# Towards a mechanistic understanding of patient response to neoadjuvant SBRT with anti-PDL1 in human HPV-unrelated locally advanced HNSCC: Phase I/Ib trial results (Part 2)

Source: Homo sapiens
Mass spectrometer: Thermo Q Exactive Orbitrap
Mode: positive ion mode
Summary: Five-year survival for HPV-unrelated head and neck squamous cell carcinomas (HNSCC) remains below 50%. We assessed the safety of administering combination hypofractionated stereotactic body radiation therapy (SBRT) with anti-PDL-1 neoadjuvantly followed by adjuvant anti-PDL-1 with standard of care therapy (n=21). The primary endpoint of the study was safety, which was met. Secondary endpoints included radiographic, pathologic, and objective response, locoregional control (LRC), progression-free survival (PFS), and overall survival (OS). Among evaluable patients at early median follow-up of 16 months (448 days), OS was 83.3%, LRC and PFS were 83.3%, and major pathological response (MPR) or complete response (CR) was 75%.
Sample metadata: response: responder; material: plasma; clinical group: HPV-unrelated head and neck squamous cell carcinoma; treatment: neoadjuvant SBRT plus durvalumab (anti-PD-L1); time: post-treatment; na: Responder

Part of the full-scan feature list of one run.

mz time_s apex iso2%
160.042 42 1.6e6 -
192.047 42 9.5e5 -
174.055 42 8.3e5 -
290.978 42 7.9e5 -
779.855 42 7.4e5 -
390.109 42 5.7e5 -
106.063 42 5.4e5 -
146.060 42 5.3e5 -
333.090 42 5.2e5 -
828.785 42 4.7e6 -
564.125 42 3.9e6 4
699.226 42 2.3e6 -
586.107 42 2.2e6 7
106.065 42 2.2e6 -
388.072 42 1.4e6 9
760.845 42 1.1e6 -
727.835 42 7.3e5 -
185.115 42 5.4e5 -
372.098 43 2.2e7 4
636.758 43 1.7e7 -
850.767 43 1.4e6 -
652.732 43 1.2e6 -
258.980 43 1.8e6 -
170.096 43 9.7e5 -
102.034 43 5.7e5 -
212.143 43 5.7e5 -
203.052 43 2.9e6 -
80.948 43 1.9e6 -
658.740 43 1.3e6 -
82.945 43 6.3e5 -
394.080 44 1.8e6 -
721.208 44 9.1e5 -
674.808 44 8.3e5 -
614.776 45 1.3e7 2
963.885 45 7.3e6 9
646.802 45 5.8e6 2
674.834 45 1.1e6 -
631.803 45 7.3e7 1
360.967 45 6.6e6 1
637.761 45 2.0e6 -
